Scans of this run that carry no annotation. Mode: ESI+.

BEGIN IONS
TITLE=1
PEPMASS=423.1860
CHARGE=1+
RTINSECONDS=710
405.132 100
395.131 24
406.134 17
357.195 16
377.178 15
387.168 15
320.090 14
348.122 9
294.145 8
396.067 7
404.114 7
309.039 5
283.042 5
393.105 5
378.177 4
292.028 4
394.221 3
295.051 3
381.094 3
265.069 3
324.116 3
279.148 3
END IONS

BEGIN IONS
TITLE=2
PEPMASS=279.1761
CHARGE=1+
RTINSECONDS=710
166.038 100
234.061 23
136.106 19
261.015 19
251.032 14
251.843 12
208.091 11
262.009 11
233.072 10
192.939 9
135.133 8
147.091 6
235.219 6
250.085 6
117.125 6
165.034 6
221.833 6
97.033 4
198.033 4
192.038 4
236.047 3
146.076 3
END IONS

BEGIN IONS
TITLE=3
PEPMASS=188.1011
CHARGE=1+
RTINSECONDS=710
146.063 100
160.080 35
159.067 21
142.095 20
160.908 14
170.040 11
144.167 8
114.078 7
129.838 6
115.091 6
140.133 5
96.938 4
90.944 4
57.974 4
147.151 4
103.946 3
144.951 3
123.927 3
81.091 3
130.909 3
100.042 3
94.999 3
END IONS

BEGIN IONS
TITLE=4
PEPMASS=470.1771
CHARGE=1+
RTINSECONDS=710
399.167 100
452.220 24
400.119 19
453.192 18
442.196 16
451.111 10
443.171 9
356.157 8
398.432 8
425.134 7
441.374 7
354.141 7
435.076 6
370.025 6
426.231 6
424.276 6
427.143 5
423.278 5
372.960 5
364.971 4
422.072 4
339.155 4
END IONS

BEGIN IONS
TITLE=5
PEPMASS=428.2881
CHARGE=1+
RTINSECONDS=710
410.247 100
411.193 30
282.151 11
254.139 11
392.140 8
412.180 6
170.070 5
393.150 4
371.995 4
382.097 4
226.165 4
297.172 4
255.109 3
265.023 3
365.396 3
300.185 3
264.249 2
END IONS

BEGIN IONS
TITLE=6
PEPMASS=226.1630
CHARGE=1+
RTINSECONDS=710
180.090 100
198.112 14
181.116 11
169.058 7
199.169 5
167.098 3
END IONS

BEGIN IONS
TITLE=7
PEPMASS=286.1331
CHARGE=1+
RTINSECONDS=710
268.097 100
240.116 81
257.087 43
269.089 38
258.058 27
256.052 26
242.124 21
241.121 20
259.053 16
227.128 15
244.145 12
214.117 12
266.972 12
195.193 11
243.121 11
226.069 11
239.017 9
212.101 8
172.200 7
222.098 6
245.077 5
229.997 5
END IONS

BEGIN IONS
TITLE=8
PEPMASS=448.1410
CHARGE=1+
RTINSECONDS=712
429.126 100
430.130 82
405.170 57
291.070 21
431.072 16
406.143 14
334.104 13
309.080 12
308.104 11
387.094 9
402.159 8
292.069 6
403.141 6
419.223 6
335.050 5
388.080 5
412.151 5
333.049 4
432.048 4
420.177 4
386.209 3
290.113 3
END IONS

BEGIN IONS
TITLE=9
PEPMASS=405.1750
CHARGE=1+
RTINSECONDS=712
387.150 100
388.126 31
291.059 30
359.106 15
263.056 7
360.110 6
309.137 6
292.007 5
308.048 4
386.137 2
290.001 2
END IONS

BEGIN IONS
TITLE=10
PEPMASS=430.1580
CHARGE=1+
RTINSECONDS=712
402.128 100
388.113 94
290.083 54
412.115 51
384.138 34
292.085 31
291.023 28
403.127 28
389.074 26
333.103 26
385.123 22
316.059 21
411.179 19
387.147 14
275.130 13
413.041 10
315.179 7
386.080 7
317.160 7
293.036 6
334.052 6
401.261 6
END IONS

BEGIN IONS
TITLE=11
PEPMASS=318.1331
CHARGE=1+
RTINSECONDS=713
273.139 100
205.158 80
290.205 14
291.139 10
289.079 7
300.047 7
301.228 6
299.183 5
275.304 4
177.031 3
274.194 3
END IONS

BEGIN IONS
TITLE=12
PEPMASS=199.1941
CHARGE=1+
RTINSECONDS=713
86.049 100
136.153 42
171.128 26
154.135 22
181.097 20
172.048 16
182.157 15
143.113 14
137.118 6
170.095 5
129.049 5
141.060 5
87.070 4
156.995 4
155.136 3
115.111 3
141.960 3
80.011 2
130.946 2
164.069 2
END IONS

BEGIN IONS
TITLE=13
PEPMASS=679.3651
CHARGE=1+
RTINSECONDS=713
635.293 100
661.378 64
591.284 52
660.200 43
643.318 43
309.152 35
353.092 31
597.039 28
441.332 23
265.075 21
529.375 20
547.228 19
662.267 19
576.295 18
383.033 18
670.035 17
485.215 16
650.369 16
509.226 16
395.127 15
221.283 15
563.860 15
END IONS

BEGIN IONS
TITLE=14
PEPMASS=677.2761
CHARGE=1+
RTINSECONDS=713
659.347 100
658.284 64
660.177 43
649.315 38
641.427 29
546.126 23
650.308 18
532.144 16
578.906 15
616.179 15
512.107 15
589.235 15
629.658 14
563.102 14
635.854 12
611.195 12
661.389 11
518.345 11
633.461 11
465.003 11
602.239 11
561.169 10
END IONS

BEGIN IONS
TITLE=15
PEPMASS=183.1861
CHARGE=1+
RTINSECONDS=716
138.134 100
155.130 98
127.151 15
139.127 9
156.126 8
70.101 6
86.054 2
END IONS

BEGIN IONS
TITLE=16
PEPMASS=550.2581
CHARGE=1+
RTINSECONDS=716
532.208 100
287.106 97
522.251 93
533.235 68
531.204 63
523.278 55
435.267 44
413.262 42
514.159 41
521.089 37
395.166 36
515.119 35
359.159 33
504.257 28
381.260 27
436.399 25
367.303 23
520.229 23
484.171 23
360.255 21
340.230 20
288.214 20
END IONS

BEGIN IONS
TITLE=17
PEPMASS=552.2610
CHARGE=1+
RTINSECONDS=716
533.196 100
523.231 68
534.189 63
535.172 43
524.162 36
543.032 36
486.336 34
525.134 27
515.217 26
507.266 25
461.284 21
488.220 20
494.262 19
477.543 18
287.167 15
438.158 14
508.267 14
288.134 14
509.149 14
456.123 13
393.141 12
353.260 12
END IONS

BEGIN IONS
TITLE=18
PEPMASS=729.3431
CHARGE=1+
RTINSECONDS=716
711.313 100
712.338 34
701.304 18
616.242 5
702.318 4
601.185 3
514.307 2
684.278 2
627.293 2
598.188 2
END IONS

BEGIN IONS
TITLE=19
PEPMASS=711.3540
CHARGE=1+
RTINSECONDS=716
693.325 100
683.358 68
553.267 63
434.170 59
694.312 42
581.259 36
598.222 35
640.333 27
600.362 21
684.312 20
682.288 20
569.189 18
506.283 17
406.194 14
453.182 12
554.349 11
435.168 10
676.290 10
510.244 10
564.248 10
449.210 9
641.290 9
END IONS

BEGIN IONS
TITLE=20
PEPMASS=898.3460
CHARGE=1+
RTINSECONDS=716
880.314 100
881.371 74
861.318 36
769.204 32
863.282 28
871.350 22
879.230 21
688.204 20
781.105 16
783.352 16
872.275 15
828.313 15
711.257 14
869.198 13
882.299 13
854.435 13
784.373 13
862.218 13
422.238 12
753.064 12
770.264 12
870.282 12
END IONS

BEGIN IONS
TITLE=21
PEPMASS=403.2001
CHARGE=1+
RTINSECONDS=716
246.094 100
375.143 43
384.173 36
385.107 28
328.181 27
300.272 27
247.120 25
313.088 24
295.138 20
386.220 19
374.282 19
356.155 16
218.104 15
357.062 14
306.129 14
358.192 12
289.213 12
342.066 12
331.089 11
376.104 10
360.052 9
372.118 9
END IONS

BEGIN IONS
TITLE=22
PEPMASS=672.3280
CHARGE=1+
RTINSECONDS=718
654.316 100
644.336 53
655.340 21
559.212 17
645.296 10
601.289 10
627.324 7
502.257 7
457.241 6
431.240 6
318.109 4
488.191 4
573.303 3
541.179 3
525.256 3
599.280 3
560.196 3
335.147 3
602.352 2
460.186 2
403.248 2
474.283 2
END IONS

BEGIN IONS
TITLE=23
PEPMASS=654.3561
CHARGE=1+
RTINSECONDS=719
636.335 100
506.154 76
507.246 65
449.182 63
467.238 52
626.342 46
637.347 43
541.319 31
496.237 30
377.199 29
523.212 29
336.025 28
468.179 24
524.271 22
583.354 21
625.388 20
396.267 19
421.025 19
611.226 18
450.200 17
535.249 15
283.154 15
END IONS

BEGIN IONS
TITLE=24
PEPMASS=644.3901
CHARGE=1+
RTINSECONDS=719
570.313 100
627.371 92
601.373 62
457.214 62
559.259 47
514.168 44
628.348 33
571.278 29
599.331 29
515.234 17
458.186 14
560.190 14
335.200 13
602.286 13
626.292 12
429.222 11
600.330 10
542.360 9
318.293 8
310.142 7
344.107 6
446.169 6
END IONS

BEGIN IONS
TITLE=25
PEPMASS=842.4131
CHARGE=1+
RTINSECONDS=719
824.375 100
814.389 40
825.410 39
729.292 12
714.367 12
815.492 10
797.377 9
711.394 8
627.317 7
771.426 6
601.373 6
686.458 5
730.323 5
525.307 5
715.329 4
740.353 4
798.393 4
431.168 4
712.380 3
654.236 3
696.311 3
559.165 3
END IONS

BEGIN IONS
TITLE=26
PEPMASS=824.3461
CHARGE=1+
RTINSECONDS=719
796.373 100
609.228 79
637.339 54
506.199 54
806.364 49
807.430 47
711.356 44
566.322 41
610.335 34
712.426 33
797.349 31
567.320 30
507.139 27
779.367 27
490.236 26
619.325 23
753.358 22
739.360 21
696.357 21
795.350 21
547.247 21
509.284 20
END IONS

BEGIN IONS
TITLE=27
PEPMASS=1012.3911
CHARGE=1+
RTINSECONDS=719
994.302 100
993.377 37
995.323 30
937.367 21
824.408 16
975.455 12
771.317 11
984.059 11
976.444 10
967.934 9
880.482 7
883.339 7
922.459 7
939.845 6
889.004 6
977.241 6
958.439 6
947.111 6
912.010 5
908.934 5
768.744 5
826.207 5
END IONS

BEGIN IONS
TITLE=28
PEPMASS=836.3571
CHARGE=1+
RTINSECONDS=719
399.200 100
666.356 51
721.359 37
667.208 29
551.263 26
456.143 25
341.047 16
381.214 16
819.375 11
296.115 10
723.483 9
665.254 7
286.117 7
772.215 6
818.266 6
323.078 6
817.477 5
354.416 5
477.228 5
523.576 4
353.285 4
724.984 4
END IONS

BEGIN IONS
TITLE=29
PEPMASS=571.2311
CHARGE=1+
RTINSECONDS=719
553.171 100
496.253 98
543.315 60
535.264 49
507.176 17
458.098 16
554.228 10
450.220 10
525.218 9
497.112 8
478.160 8
286.138 7
508.100 7
544.303 6
441.286 5
353.068 5
213.253 5
536.328 4
459.359 4
239.795 4
468.189 4
293.058 3
END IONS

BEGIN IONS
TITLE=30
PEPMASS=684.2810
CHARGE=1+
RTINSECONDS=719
666.313 100
667.216 53
648.250 30
609.125 21
569.768 20
638.320 20
640.259 17
618.073 17
572.263 17
646.218 16
655.643 16
674.679 14
555.295 13
641.239 13
595.748 12
657.210 12
649.190 12
619.271 12
639.002 11
514.301 11
552.171 11
616.218 10
END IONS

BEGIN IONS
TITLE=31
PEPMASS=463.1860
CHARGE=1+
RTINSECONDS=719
445.197 100
446.140 72
357.164 50
417.207 45
435.199 39
444.244 26
298.105 23
316.119 20
436.176 19
418.199 19
390.118 18
348.209 18
434.200 18
358.180 16
349.153 15
447.176 10
299.176 9
399.225 8
416.171 8
350.154 7
427.167 7
400.122 6
END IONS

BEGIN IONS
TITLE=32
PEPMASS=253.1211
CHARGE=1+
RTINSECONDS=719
166.010 100
207.157 49
235.154 18
166.897 11
208.093 7
120.039 5
197.141 2
END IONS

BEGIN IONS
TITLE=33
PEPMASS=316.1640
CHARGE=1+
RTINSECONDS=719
229.083 100
298.175 65
288.166 51
299.166 49
271.118 43
270.128 30
201.035 11
300.010 11
243.123 7
289.034 6
272.088 4
157.009 3
202.079 2
183.988 2
297.211 2
238.028 2
END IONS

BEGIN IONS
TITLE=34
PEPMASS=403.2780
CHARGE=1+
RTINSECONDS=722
329.192 100
301.271 28
386.289 27
318.150 24
330.179 11
387.232 4
273.209 4
385.444 3
239.125 3
302.284 3
284.182 2
256.207 2
261.202 2
END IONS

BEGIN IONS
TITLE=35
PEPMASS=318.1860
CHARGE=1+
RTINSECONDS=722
261.144 100
273.159 52
233.136 49
120.087 29
262.113 10
233.993 5
274.076 5
171.058 3
END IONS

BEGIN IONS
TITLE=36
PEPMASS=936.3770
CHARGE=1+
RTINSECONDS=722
908.409 100
919.250 81
918.350 68
839.357 48
821.296 42
891.259 42
890.315 39
900.190 38
909.418 36
837.940 32
900.845 30
867.050 26
822.414 24
789.242 22
434.289 20
466.203 19
861.288 19
917.353 19
842.166 17
573.205 16
849.629 15
782.220 15
END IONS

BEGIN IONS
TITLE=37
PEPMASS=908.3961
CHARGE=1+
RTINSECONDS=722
839.313 100
840.301 34
891.380 21
865.552 14
768.224 12
890.397 11
785.271 10
883.676 8
821.265 8
702.132 7
881.327 6
390.293 6
820.354 6
724.038 5
721.736 5
584.233 5
880.441 5
822.147 4
825.583 4
639.123 4
767.197 4
698.120 4
END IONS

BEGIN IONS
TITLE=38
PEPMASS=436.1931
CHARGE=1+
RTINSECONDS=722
408.207 100
339.121 70
166.976 43
311.109 43
419.126 41
391.102 34
365.096 27
348.047 27
263.018 16
340.176 14
337.150 12
272.915 9
417.981 7
171.098 7
408.975 7
420.072 7
214.117 6
394.215 6
268.080 6
209.128 5
349.001 5
308.276 5
END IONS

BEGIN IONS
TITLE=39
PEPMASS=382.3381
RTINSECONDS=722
263.187 100
241.169 72
285.169 71
219.177 53
133.070 29
360.183 28
338.277 24
177.151 22
197.168 21
307.187 21
194.976 9
175.172 7
329.232 7
221.051 6
239.117 6
371.123 5
327.065 5
349.177 5
283.126 4
185.175 3
285.889 3
111.119 3
END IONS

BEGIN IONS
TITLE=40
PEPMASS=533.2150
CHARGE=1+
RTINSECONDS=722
515.247 100
505.157 65
419.177 52
514.276 48
516.219 44
506.125 23
401.940 18
504.201 17
487.135 16
323.226 14
497.213 14
371.291 13
488.295 13
489.226 12
485.216 12
436.307 11
389.182 10
455.211 9
464.215 8
486.300 8
458.194 8
387.062 8
END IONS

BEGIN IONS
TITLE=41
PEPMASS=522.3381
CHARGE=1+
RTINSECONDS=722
486.835 100
508.401 25
506.190 22
504.376 17
465.968 17
408.221 15
438.235 12
494.063 11
454.264 10
409.229 9
513.556 9
509.677 8
449.490 7
477.988 7
421.235 6
436.398 6
484.908 6
505.128 5
394.050 5
406.278 5
294.212 5
355.901 4
END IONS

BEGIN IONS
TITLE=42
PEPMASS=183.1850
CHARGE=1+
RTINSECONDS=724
155.153 100
138.152 87
127.070 15
156.150 8
139.105 7
69.993 5
86.068 3
END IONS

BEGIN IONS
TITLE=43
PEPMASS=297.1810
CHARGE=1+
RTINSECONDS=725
186.137 100
269.110 57
229.061 51
212.054 41
184.114 34
279.110 28
230.055 17
280.188 16
241.053 9
270.106 9
254.022 8
213.144 8
268.167 7
130.108 6
226.056 5
202.068 5
278.193 5
255.007 5
242.165 5
178.990 5
252.095 4
194.055 4
END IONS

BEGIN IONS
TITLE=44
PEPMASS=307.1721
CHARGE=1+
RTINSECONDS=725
279.183 100
210.158 53
262.131 50
280.200 24
209.109 22
263.164 22
290.130 19
289.068 14
211.211 9
265.098 8
208.002 8
264.038 6
290.938 5
224.010 4
281.042 3
261.131 3
266.103 2
260.185 2
246.261 2
END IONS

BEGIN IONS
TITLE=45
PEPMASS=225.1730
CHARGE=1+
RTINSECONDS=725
182.090 100
183.098 30
198.066 12
207.117 12
169.090 12
197.166 8
170.056 8
112.112 5
196.106 5
167.963 4
184.035 4
154.071 3
208.123 3
180.197 3
156.095 2
END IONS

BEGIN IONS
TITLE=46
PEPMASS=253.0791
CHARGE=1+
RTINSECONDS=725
225.123 100
226.093 21
235.105 17
243.115 9
224.152 6
208.057 4
211.101 3
207.181 3
142.093 2
236.047 2
END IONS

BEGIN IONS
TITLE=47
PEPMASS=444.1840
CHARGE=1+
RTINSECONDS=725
426.216 100
416.182 50
427.203 46
425.199 26
399.146 24
417.243 22
398.207 20
397.093 17
283.150 15
415.178 15
429.086 15
313.136 13
354.219 13
355.175 11
311.168 10
273.143 9
369.203 9
297.190 9
287.038 9
235.059 8
401.311 8
258.062 8
END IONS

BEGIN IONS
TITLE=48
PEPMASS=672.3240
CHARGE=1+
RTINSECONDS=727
654.328 100
644.355 57
559.279 29
655.355 24
601.305 19
431.175 13
645.322 13
627.326 9
502.292 8
541.165 6
525.167 6
488.237 5
514.255 5
570.261 4
457.238 4
474.159 3
460.239 3
412.137 3
628.123 3
573.218 3
656.571 3
560.193 3
END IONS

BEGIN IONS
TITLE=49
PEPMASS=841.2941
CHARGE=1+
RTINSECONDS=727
823.315 100
813.339 64
824.344 54
814.384 30
822.332 29
744.465 27
812.241 27
805.425 26
772.339 21
695.233 20
766.313 19
796.279 19
808.074 19
731.538 18
803.608 17
601.339 16
784.359 16
781.095 16
832.948 15
711.250 14
627.267 14
776.311 13
END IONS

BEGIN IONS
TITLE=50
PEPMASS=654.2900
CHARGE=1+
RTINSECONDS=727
626.301 100
636.413 62
506.133 49
467.296 39
637.277 38
396.250 36
449.006 32
541.085 25
508.153 24
507.230 23
535.268 20
468.176 19
638.292 17
627.287 16
383.180 15
453.297 15
583.390 15
292.267 14
283.252 14
608.359 14
377.104 13
378.371 12
END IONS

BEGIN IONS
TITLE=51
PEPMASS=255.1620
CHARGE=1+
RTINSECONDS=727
158.064 100
210.146 56
159.126 14
157.157 9
211.126 8
156.121 5
238.121 5
184.158 4
227.198 3
237.137 2
END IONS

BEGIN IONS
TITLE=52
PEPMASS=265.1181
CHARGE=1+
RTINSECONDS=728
237.035 100
236.144 84
168.079 77
238.165 57
247.101 49
220.126 47
223.135 34
222.082 25
219.232 24
248.005 21
122.021 19
209.074 16
169.089 14
167.213 14
246.155 13
224.007 13
210.207 12
194.084 11
194.924 11
218.155 10
235.092 10
181.992 9
END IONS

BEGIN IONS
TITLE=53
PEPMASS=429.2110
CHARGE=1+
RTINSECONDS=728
411.120 100
401.219 97
412.117 88
341.984 61
267.066 58
402.100 55
341.084 50
191.163 45
384.236 44
410.140 42
383.289 40
314.126 39
386.172 36
400.217 29
286.090 22
298.204 21
368.018 20
385.124 19
329.051 18
340.149 15
315.201 15
316.063 14
END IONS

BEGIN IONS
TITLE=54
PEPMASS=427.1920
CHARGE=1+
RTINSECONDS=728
409.183 100
410.186 80
400.146 63
381.164 30
399.050 26
382.109 24
361.116 22
283.214 19
311.213 18
353.862 17
391.103 17
384.083 16
397.154 15
284.125 15
312.138 14
411.078 14
299.011 13
321.081 12
380.291 12
338.120 11
340.094 10
379.084 10
END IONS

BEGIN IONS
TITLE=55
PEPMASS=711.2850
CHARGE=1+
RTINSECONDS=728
693.249 100
694.435 58
692.311 42
674.240 38
684.273 30
675.204 24
682.259 21
612.332 21
523.267 19
639.321 15
641.178 15
676.121 15
599.304 15
640.191 13
667.221 12
698.808 12
668.160 12
555.215 11
683.264 11
613.086 11
561.171 11
596.221 11
END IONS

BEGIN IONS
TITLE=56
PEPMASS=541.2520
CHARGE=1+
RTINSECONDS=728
523.200 100
513.301 31
495.236 24
524.082 21
478.137 14
350.192 11
512.282 11
496.118 11
428.321 10
395.173 9
466.232 9
514.182 8
525.078 8
427.181 7
412.208 6
479.396 6
371.246 6
522.170 4
452.283 4
429.167 4
227.136 4
413.280 4
END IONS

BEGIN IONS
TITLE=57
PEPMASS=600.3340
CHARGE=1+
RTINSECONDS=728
412.223 100
413.130 31
384.306 27
572.296 18
385.232 12
299.145 10
571.344 7
528.163 6
515.410 6
452.224 6
486.156 5
317.240 5
499.188 4
543.355 4
341.201 4
547.495 4
367.104 4
487.435 3
469.132 3
401.029 3
430.155 3
281.987 3
END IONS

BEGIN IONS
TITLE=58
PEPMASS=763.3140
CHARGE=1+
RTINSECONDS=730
727.296 100
697.260 54
539.228 21
728.293 20
698.301 13
709.233 9
509.268 8
575.211 8
540.264 6
745.284 5
726.388 5
510.291 4
557.313 4
619.358 4
744.295 4
729.160 2
746.188 2
576.220 2
END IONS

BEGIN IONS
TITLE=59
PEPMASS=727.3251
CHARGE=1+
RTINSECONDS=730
539.284 100
709.290 29
540.307 28
511.281 19
426.191 13
710.312 12
521.215 9
512.237 6
427.220 4
408.210 4
493.260 4
522.207 3
369.228 3
538.565 2
652.277 2
END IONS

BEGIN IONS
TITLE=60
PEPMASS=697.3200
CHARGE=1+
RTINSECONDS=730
509.261 100
510.311 29
481.246 27
396.224 18
397.167 9
482.247 6
339.090 5
311.232 3
679.287 2
END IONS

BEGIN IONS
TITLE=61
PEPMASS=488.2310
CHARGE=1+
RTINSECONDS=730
460.306 100
470.206 21
461.302 20
375.115 20
341.130 10
471.201 7
318.106 7
443.250 7
347.137 5
284.135 5
386.279 3
336.197 2
END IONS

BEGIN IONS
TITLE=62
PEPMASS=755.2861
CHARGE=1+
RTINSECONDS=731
736.202 100
737.199 79
712.300 39
727.352 39
738.155 32
719.264 27
641.272 27
718.254 27
726.293 22
690.198 20
688.273 17
539.282 14
640.271 14
652.514 13
689.143 13
666.417 13
743.216 13
642.282 13
536.550 13
524.221 13
443.104 12
414.009 12
END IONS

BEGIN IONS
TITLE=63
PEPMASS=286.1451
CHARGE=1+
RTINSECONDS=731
171.110 100
116.119 78
173.051 21
188.997 18
172.124 12
143.105 11
115.061 5
143.926 4
END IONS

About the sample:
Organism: Trichophyton erinacei
MS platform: Orbitrap Fusion
Medium: Sabouraud dextrose broth
Extract: HP-20 resin, acetone eluate
Strain: IMI 101051
Material: culture broth extract
Dataset: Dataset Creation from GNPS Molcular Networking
